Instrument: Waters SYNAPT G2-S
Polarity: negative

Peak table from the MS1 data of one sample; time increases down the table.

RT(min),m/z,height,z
7.64,315.253,3.0e2,-
7.66,386.164,3.1e2,-
7.67,275.059,1.3e3,1
7.67,343.213,1.2e3,-
7.69,334.171,4.2e2,-
7.72,535.256,5.1e3,-
7.72,498.290,2.2e3,1
7.72,895.402,3.2e2,-
7.74,199.997,1.6e3,-
7.74,328.159,1.0e3,-
7.74,381.281,6.0e2,-
7.74,397.224,4.4e2,-
7.77,453.212,4.8e3,-
7.77,351.182,2.7e3,1
7.77,390.142,8.9e2,1
7.77,375.182,5.9e2,-
7.77,279.196,5.6e2,-
7.77,541.031,4.3e2,-
7.77,304.159,4.3e2,-
7.79,313.238,3.2e3,-
7.79,793.405,2.1e3,-
7.79,345.134,3.4e2,-
7.79,795.408,2.9e2,-
7.81,553.279,6.3e2,1
7.81,413.151,3.8e2,-
7.82,412.142,3.2e3,1
7.82,444.079,8.8e2,-
7.82,474.112,5.7e2,-
7.82,333.133,5.3e2,-
7.82,446.081,3.7e2,-
7.84,711.299,6.8e2,1
7.84,689.317,6.2e2,-
7.84,953.442,6.2e2,1
7.84,402.114,4.5e2,-
7.84,387.095,4.5e2,-
7.84,428.111,4.1e2,-
7.84,312.226,2.9e2,-
7.86,333.008,1.4e3,1
7.86,464.105,5.5e2,-
7.86,185.118,3.9e2,-
7.86,480.129,3.1e2,-
7.86,404.111,2.9e2,-
7.87,313.239,2.4e3,-
7.87,381.229,3.4e2,-
7.90,353.033,3.2e2,-
7.92,493.040,2.0e3,1
7.92,311.223,1.3e3,-
7.92,379.212,5.4e2,-
7.92,403.175,5.0e2,-
7.92,445.222,4.3e2,-
7.94,335.187,4.3e3,1
7.94,307.156,1.6e3,1
7.94,445.226,7.3e2,-
7.94,557.008,4.7e2,-
7.95,351.182,1.4e3,-
7.95,224.021,4.7e2,-
7.95,939.426,4.5e2,-
7.97,631.388,4.8e3,-
7.97,378.012,3.9e2,1
7.97,379.050,3.0e2,-
7.99,391.178,9.0e2,1
7.99,447.241,4.8e2,-
7.99,257.007,3.3e2,-
7.99,319.118,2.9e2,-
8.01,530.070,6.1e2,-
8.01,954.449,4.1e2,-
8.01,319.156,2.9e2,-
8.02,342.139,1.3e3,1
8.02,377.161,8.9e2,-
8.02,499.219,6.9e2,-
8.04,371.129,7.6e2,1
8.04,313.239,6.4e2,-
8.06,251.129,2.4e3,1
8.06,315.254,1.7e3,-
8.06,447.137,8.1e2,-
8.06,509.035,4.7e2,-
8.06,279.123,4.0e2,-
8.09,445.226,1.8e3,-
8.09,365.197,1.1e3,1
8.09,777.374,3.9e2,-
8.10,293.213,3.1e3,-
8.10,275.202,1.2e3,-
8.10,361.202,3.9e2,-
8.12,337.038,6.7e2,-
8.12,415.227,3.7e2,-
8.12,500.732,3.4e2,-
8.12,374.172,3.2e2,-
8.14,343.215,4.7e2,-
8.15,371.245,2.3e3,-
8.15,347.187,5.5e2,-
8.15,343.249,4.2e2,-
8.15,309.207,3.0e2,-
8.17,315.254,3.4e3,-
8.17,355.249,1.3e3,-
8.17,422.985,4.4e2,-
8.19,271.065,2.2e3,-
8.19,794.409,1.1e3,-
8.19,443.208,6.1e2,-
8.19,638.333,5.1e2,-
8.19,470.352,5.0e2,-
8.21,529.067,1.9e3,-
8.21,309.174,3.5e2,-
8.22,271.228,1.2e3,-
8.22,419.169,3.1e2,-
8.22,499.723,2.9e2,-
8.24,373.167,1.7e3,-
8.24,371.131,4.6e2,-
8.29,723.385,2.3e3,-
8.29,299.224,7.9e2,-
8.29,317.213,3.8e2,-
8.30,249.114,1.1e3,1
8.30,459.242,1.1e3,-
8.30,551.051,4.5e2,-
8.30,809.400,3.6e2,1
8.30,207.993,2.9e2,-
8.34,279.233,1.1e3,-
8.37,977.442,4.7e2,-
8.37,439.161,3.4e2,-
8.39,337.241,5.0e2,-
8.39,423.170,4.5e2,-
8.39,263.128,3.6e2,-
8.41,363.182,3.5e3,1
8.41,270.215,3.3e2,-
8.41,438.959,3.2e2,-
8.42,334.175,1.8e3,-
8.42,367.214,8.7e2,-
8.42,347.152,4.0e2,-
8.42,978.445,3.6e2,-
8.42,533.235,3.2e2,-
8.45,422.328,1.4e3,-
8.45,330.175,7.4e2,1
8.45,795.412,3.0e2,-
8.47,500.730,1.2e3,-
8.47,429.230,4.1e2,-
8.47,597.296,3.8e2,-
8.49,263.129,1.0e3,-
8.50,955.458,3.4e3,1
8.50,511.218,4.2e2,-
8.52,293.213,1.9e3,1
8.52,374.168,5.7e2,-
8.52,619.289,3.7e2,-
8.52,361.201,3.5e2,-
8.52,409.144,2.9e2,-
8.54,595.291,5.1e3,-
8.55,313.239,1.8e3,-
8.55,271.229,1.0e3,-
8.57,500.228,2.7e3,-
8.57,297.244,1.7e3,1
8.57,315.254,8.2e2,-
8.57,456.090,7.3e2,1
8.57,335.178,3.9e2,-
8.57,663.279,3.2e2,-
8.59,371.245,1.0e3,-
8.59,419.173,5.4e2,-
8.59,343.250,4.4e2,-
8.59,451.203,4.1e2,-
8.61,608.320,2.0e3,-
8.61,255.233,1.0e3,-
8.61,415.227,3.6e2,-
8.63,596.294,1.8e3,-
8.63,957.465,6.8e2,-
8.69,377.198,3.3e2,-
8.70,269.212,6.0e2,-
8.70,487.237,5.2e2,-
8.70,343.230,4.7e2,-
8.72,345.171,1.9e3,-
8.72,478.296,1.7e3,1
8.72,530.073,3.8e2,-
8.74,506.327,3.7e3,-
8.75,325.184,4.4e2,-
8.77,250.145,4.3e3,-
8.77,271.229,9.1e2,-
8.77,346.175,3.9e2,-
8.79,295.228,2.6e3,1
8.79,395.154,8.3e2,-
8.79,311.202,7.6e2,-
8.82,337.203,3.2e2,-
8.83,299.260,5.0e3,-
8.83,369.146,1.5e3,-
8.83,373.203,1.4e3,-
8.85,347.187,4.8e3,1
8.85,264.161,5.2e2,-
8.85,385.121,4.2e2,-
8.85,415.173,3.0e2,-
8.87,580.364,4.2e3,-
8.87,794.417,4.0e2,-
8.89,370.150,3.1e2,-
8.90,552.368,1.3e3,-
8.90,321.041,5.2e2,-
8.90,501.230,4.5e2,-
8.92,399.186,7.2e2,-
8.94,571.291,1.3e3,1
8.94,367.247,5.7e2,-
8.95,269.212,5.8e2,-
8.97,433.237,2.7e3,1
8.97,434.239,6.5e2,-
9.00,451.202,2.0e3,1
9.00,359.186,8.1e2,-
9.02,610.375,4.3e3,1
9.02,325.111,2.3e3,-
9.02,550.354,1.0e3,-
9.02,628.383,3.8e2,1
9.03,171.947,4.0e2,-
9.05,313.112,1.3e3,-
9.05,265.108,4.5e2,-
9.05,437.223,3.4e2,-
9.07,309.146,5.5e2,-
9.09,312.205,1.6e3,-
9.10,297.244,1.7e3,1
9.12,257.213,7.0e2,-
9.12,636.392,5.1e2,-
9.12,397.169,4.9e2,-
9.14,351.128,1.8e3,-
9.14,292.131,1.2e3,-
9.14,745.399,2.9e2,-
9.15,313.112,1.4e3,-
9.18,293.180,4.6e2,-
9.20,271.228,1.0e3,-
9.23,568.364,4.3e3,-
9.23,429.286,4.6e2,-
9.25,385.202,1.4e3,-
9.25,597.306,3.9e2,-
9.27,277.217,3.9e3,-
9.30,339.127,2.4e3,1
9.30,826.563,5.0e2,-
9.30,238.932,3.3e2,-
9.32,194.906,7.5e2,-
9.32,413.233,3.6e2,-
9.32,263.059,3.0e2,-
9.34,431.280,1.7e3,-
9.34,316.948,3.5e2,-
9.37,443.303,3.3e2,-
9.38,395.221,2.2e3,-
9.38,299.260,1.5e3,-
9.38,427.179,1.0e3,-
9.40,271.228,4.5e3,1
9.40,153.019,4.4e2,-
9.40,337.038,3.6e2,-
9.42,429.265,3.4e3,1
9.42,351.218,2.3e3,1
9.42,325.133,1.4e3,-
9.42,285.117,1.0e3,1
9.42,251.129,6.9e2,-
9.42,435.207,5.2e2,-
9.42,283.112,4.9e2,-
9.42,435.311,3.6e2,-
9.42,774.538,3.1e2,-
9.45,501.226,4.3e2,-
9.47,381.175,5.1e2,-
9.47,337.043,3.6e2,-
9.49,351.149,1.6e3,-
9.49,297.245,8.1e2,-
9.49,409.238,4.9e2,-
9.49,279.124,3.1e2,-
9.50,403.159,3.6e3,-
9.50,188.986,5.7e2,-
9.50,297.242,5.3e2,-
9.50,822.569,3.5e2,-
9.55,253.217,4.8e3,-
9.55,399.254,2.7e3,-
9.55,321.206,1.2e3,-
9.55,112.985,8.7e2,-
9.55,381.138,6.5e2,-
9.55,248.961,5.7e2,-
9.57,483.274,1.3e3,-
9.57,772.531,1.3e3,-
9.57,481.428,3.6e2,-
9.58,365.234,1.8e3,1
9.58,437.223,5.3e2,1
9.58,333.170,4.3e2,-
9.58,339.202,3.6e2,-
9.60,347.221,3.3e3,-
9.60,377.164,3.0e3,-
9.60,407.154,1.7e3,-
9.60,551.249,1.3e3,-
9.60,251.131,4.9e2,-
9.60,491.361,3.3e2,-
9.60,172.097,2.9e2,-
9.62,415.249,2.0e3,-
9.62,457.318,4.4e2,-
9.63,773.535,7.8e2,-
9.63,484.280,3.8e2,-
9.65,327.128,1.1e3,-
9.65,309.102,5.8e2,-
9.65,269.046,4.5e2,-
9.65,552.254,3.9e2,1
9.65,385.192,3.3e2,-
9.67,823.569,2.9e2,-
9.69,339.148,1.0e3,-
9.69,135.971,7.8e2,-
9.69,369.138,4.5e2,-
9.70,379.269,4.2e2,-
9.73,279.233,1.1e3,-
9.73,369.174,1.0e3,-
9.73,457.320,8.2e2,-
9.73,321.046,6.4e2,-
9.73,405.177,4.3e2,-
9.75,367.159,5.1e3,1
9.75,180.973,3.5e2,-
9.75,129.975,3.0e2,-
9.77,377.272,5.4e2,-
9.78,153.019,6.1e2,-
9.78,658.349,3.7e2,-
9.80,121.029,6.1e2,-
9.80,193.088,3.6e2,-
9.82,541.029,4.8e2,-
9.82,365.164,4.0e2,-
9.83,860.585,1.3e3,1
9.83,432.197,4.3e2,-
9.83,333.012,3.6e2,-
9.85,431.193,8.7e2,-
9.85,657.347,5.7e2,-
9.85,834.568,3.3e2,-
9.87,613.399,3.5e2,-
9.87,337.038,3.4e2,-
9.89,485.350,4.1e2,-
9.89,471.336,3.9e2,-
9.91,128.928,3.6e2,-
9.91,435.250,2.9e2,-
9.93,384.193,1.5e3,-
9.93,861.586,7.6e2,-
9.93,800.565,4.1e2,-
9.93,509.294,3.3e2,-
9.95,178.050,4.0e2,-
9.97,299.260,6.5e2,-
9.97,118.924,4.7e2,-
9.98,255.233,4.6e3,-
9.98,353.165,3.5e3,1
9.98,383.154,1.5e3,1
9.98,323.222,1.1e3,-
9.98,280.973,4.8e2,-
9.98,200.500,3.0e2,-
10.02,499.365,8.7e2,-
10.02,349.237,7.9e2,-
10.02,274.885,3.7e2,-
10.03,379.180,2.6e3,1
10.03,409.170,1.3e3,1
10.10,433.189,5.4e2,-
10.10,641.428,3.0e2,-
10.11,116.928,4.9e3,-
10.11,114.934,3.6e2,-
10.11,146.965,3.2e2,-
10.13,238.836,5.9e2,-
10.13,244.975,3.6e2,-
10.13,256.847,3.0e2,-
10.15,357.166,6.8e2,-
10.15,327.128,5.3e2,1
10.17,377.249,3.0e2,-
10.17,218.987,2.9e2,-
10.18,331.192,3.1e3,1
10.18,408.193,3.2e2,-
10.18,230.998,3.0e2,-
10.20,216.854,1.4e3,-
10.20,423.329,6.2e2,-
10.20,222.841,3.6e2,-
10.20,269.046,3.0e2,-
10.23,864.607,9.2e2,-
10.23,930.586,5.5e2,-
10.23,962.527,3.6e2,1
10.23,804.587,3.1e2,-
10.23,853.569,2.9e2,-
10.25,862.601,4.9e3,-
10.25,920.549,1.1e3,1
10.25,118.924,4.8e2,-
10.25,894.551,3.3e2,-
10.25,977.506,2.9e2,1
10.28,826.557,8.4e2,1
10.28,853.577,7.5e2,1
10.28,128.928,5.9e2,-
10.28,972.561,5.6e2,-
10.28,934.533,4.2e2,1
10.30,369.175,3.3e3,-
10.30,908.515,1.3e3,1
10.30,1056.734,4.9e2,-
10.30,541.033,4.3e2,-
10.30,213.976,3.9e2,-
10.31,863.603,2.6e3,-
10.31,936.511,1.1e3,1
10.31,201.859,3.4e2,-
10.31,989.542,3.1e2,1
10.31,931.592,3.0e2,-
10.33,904.572,2.0e3,1
10.33,333.136,1.2e3,1
10.33,365.074,7.8e2,1
10.33,802.579,7.5e2,-
10.33,405.067,5.9e2,-
10.33,218.853,2.9e2,-
10.35,776.563,4.0e3,1
10.35,200.859,1.4e3,-
10.35,828.556,4.2e2,-
10.37,669.460,1.0e3,-
10.37,976.505,4.3e2,1
10.37,395.191,3.5e2,-
10.37,307.160,3.2e2,-
10.38,118.927,4.0e2,-
10.38,433.061,3.4e2,-
10.40,905.578,1.2e3,1
10.40,476.279,3.1e2,1
10.43,988.535,5.3e2,-
10.43,1004.497,4.5e2,1
